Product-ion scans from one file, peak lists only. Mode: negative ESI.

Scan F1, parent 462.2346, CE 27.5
(61.9883,1000), (177.0194,122), (178.0270,111), (133.0296,103), (134.0376,61)

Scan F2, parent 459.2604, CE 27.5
(59.0138,1000)

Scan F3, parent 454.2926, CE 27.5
(61.9883,1000)

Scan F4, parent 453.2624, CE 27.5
(274.4712,1000), (243.6620,919), (379.2749,916), (83.0506,872), (68.3856,844), (74.4695,824), (284.3244,819), (221.4128,784), (52.1466,777)

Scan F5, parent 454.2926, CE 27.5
(61.9883,1000)

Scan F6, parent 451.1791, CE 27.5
(115.9208,1000), (116.9286,710), (172.9548,386), (99.9259,300), (71.0139,81), (117.9291,47)

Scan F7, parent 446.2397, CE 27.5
(61.9884,1000), (59.0138,684), (356.1707,115), (78.9590,110), (152.9958,99), (386.1823,71), (60.0171,62), (71.0848,51), (429.2265,42)

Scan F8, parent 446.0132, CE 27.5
(61.9883,1000), (304.0000,502), (161.9896,231), (59.0138,221), (303.0253,133), (159.0152,124), (305.0005,90), (161.0121,89), (302.0289,83), (304.0276,73), (160.0163,64), (203.9998,63)

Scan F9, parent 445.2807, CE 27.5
(59.0138,1000), (311.2249,137), (277.2176,82), (61.9883,74), (78.9591,65), (152.9958,59), (218.0820,57)

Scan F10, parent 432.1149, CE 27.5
(61.9883,1000), (59.0138,149), (361.1654,87), (73.0295,48), (101.0245,45)

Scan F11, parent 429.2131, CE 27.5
(283.0248,1000), (59.0138,659), (255.0299,501), (183.0452,75), (211.0404,42)

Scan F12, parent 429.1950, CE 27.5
(115.9209,1000), (116.9287,62), (116.9209,61), (100.9336,58), (99.9258,52), (172.9548,45), (429.1951,40)

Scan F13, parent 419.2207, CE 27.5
(59.0139,1000), (61.9882,502), (70.9889,501), (96.9600,431), (321.1700,338), (111.0791,326), (87.0089,325), (404.3214,313), (193.0295,296)

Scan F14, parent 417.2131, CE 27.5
(59.0138,1000)

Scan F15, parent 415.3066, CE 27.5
(59.0138,1000), (69.7967,97)

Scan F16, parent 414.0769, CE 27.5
(79.9574,1000), (96.9602,796), (414.0765,755), (95.9524,749), (59.0139,250), (327.2001,187), (293.2128,74)

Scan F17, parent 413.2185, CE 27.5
(59.0138,1000), (96.9601,192), (61.9883,170), (88.9881,112), (110.0008,40)

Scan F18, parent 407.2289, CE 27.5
(59.0138,1000), (61.9883,56), (130.0874,41)

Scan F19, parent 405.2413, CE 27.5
(59.0138,1000), (152.9962,363), (61.9883,314), (133.1705,202), (126.8438,170)

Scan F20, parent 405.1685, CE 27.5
(96.9601,1000), (363.0754,569), (59.0138,136), (79.9574,67), (133.0144,64), (364.0780,59), (71.0138,44)

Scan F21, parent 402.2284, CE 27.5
(71.5009,1000), (61.9882,959), (100.9157,784), (73.7935,775), (85.3887,763), (105.6262,687), (78.1962,661), (122.8923,650), (71.6900,645), (69.3963,588)

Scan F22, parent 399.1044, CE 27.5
(61.9883,1000), (96.9602,371), (59.0138,149), (70.0142,61), (70.0101,52), (71.0139,50), (85.0295,48), (79.9573,40)

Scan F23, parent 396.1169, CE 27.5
(118.8998,1000), (99.9259,528), (396.1166,404), (135.9027,160), (96.9603,117), (360.1406,112), (115.9210,102), (116.9284,92), (150.8896,66), (119.9000,59), (134.8944,57), (100.9258,40)

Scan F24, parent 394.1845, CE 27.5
(61.9883,1000)

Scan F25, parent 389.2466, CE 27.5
(69.9622,1000), (59.0139,364), (176.9851,268), (367.3146,262), (86.8752,240), (50.9001,222), (306.0037,220)

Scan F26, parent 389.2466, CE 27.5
(70.6204,1000), (70.6240,478), (59.0138,447), (111.6420,443), (256.0087,443), (334.5418,438), (123.9984,433), (66.2461,423), (81.5672,421), (70.6873,380)

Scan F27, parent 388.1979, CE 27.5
(96.9602,1000), (61.9883,399), (79.9574,367), (95.9525,136), (97.0297,62), (80.9653,47), (211.1333,45), (116.0504,42)

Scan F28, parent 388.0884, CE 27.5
(61.9883,1000), (273.0770,174), (96.9602,173), (133.0143,92), (193.0503,81), (150.0322,80), (165.0558,77), (95.9524,75), (229.0868,70), (134.0374,56), (74.9910,55), (115.0038,55), (71.0138,47), (195.0659,42)

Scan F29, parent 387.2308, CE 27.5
(280.2644,1000), (216.2632,329), (202.7918,326), (54.0645,263), (257.9267,262), (70.9555,261), (62.9172,248)

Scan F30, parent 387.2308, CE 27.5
(71.5999,1000), (61.9881,875), (59.0136,851), (63.3204,650), (112.1599,611), (58.3718,582), (132.8067,579), (100.7380,562), (51.2181,548), (94.8422,548), (90.0667,538), (52.7281,535)

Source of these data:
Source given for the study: Raphanus sativus
Acquired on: Q Exactive
Project: Reference metabolome of Raphanus sativus, several tissues, redundant spectra removed
